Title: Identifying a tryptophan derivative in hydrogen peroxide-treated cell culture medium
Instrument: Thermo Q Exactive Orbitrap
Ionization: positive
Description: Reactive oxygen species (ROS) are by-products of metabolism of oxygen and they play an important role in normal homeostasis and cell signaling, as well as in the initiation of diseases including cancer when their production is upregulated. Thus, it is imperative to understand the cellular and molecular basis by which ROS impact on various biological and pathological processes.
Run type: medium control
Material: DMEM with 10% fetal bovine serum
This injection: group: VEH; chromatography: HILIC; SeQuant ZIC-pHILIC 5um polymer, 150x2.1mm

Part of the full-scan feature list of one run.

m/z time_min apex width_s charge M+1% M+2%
214.0637 7.02 4.2e4 26 - - -
112.0508 7.07 3.2e5 15 - - -
231.1072 7.07 9.4e4 19 - - -
128.9536 7.09 2.5e5 12 - - -
113.0542 7.09 1.2e5 15 - - -
174.0757 7.09 9.5e4 23 - - -
73.0767 7.11 3.6e5 5 - - -
101.0714 7.11 1.6e5 8 - - -
84.0562 7.11 1.5e5 8 - - -
114.0575 7.11 9.1e4 15 - - -
132.1277 7.11 8.4e4 26 - - -
262.1639 7.11 3.2e4 27 - - -
103.0870 7.11 2.7e4 22 - - -
86.0606 7.13 2.8e5 16 - - -
132.0740 7.13 1.8e5 5 - - -
112.0872 7.16 3.4e5 8 - - -
95.0608 7.16 3.1e5 325 - - -
140.0816 7.16 1.8e5 7 - - -
122.0714 7.16 1.7e5 7 - - -
137.0822 7.16 1.4e5 5 - - -
136.0869 7.16 9.4e4 5 - - -
128.0820 7.16 5.7e4 8 - - -
123.0667 7.16 5.5e4 11 - - -
154.0972 7.16 5.2e4 7 - - -
138.0662 7.16 4.5e4 5 - - -
179.0921 7.16 4.5e4 8 - - -
175.0973 7.16 3.1e4 6 - - -
212.0396 7.18 1.4e5 13 - - -
282.2166 7.18 2.6e4 43 - - -
221.0913 7.20 1.8e5 24 1 17 -
183.0871 7.20 1.1e5 16 - - -
86.1111 7.22 1.7e5 5 - - -
216.0575 7.22 6.2e4 12 - - -
203.0809 7.22 5.2e4 20 - - -
168.0764 7.24 1.9e5 20 - - -
190.1068 7.24 1.2e5 207 - - -
223.1104 7.24 3.1e4 17 - - -
207.1584 7.24 2.7e4 48 - - -
177.0875 7.27 2.2e5 18 - - -
86.0827 7.27 2.0e5 9 - - -
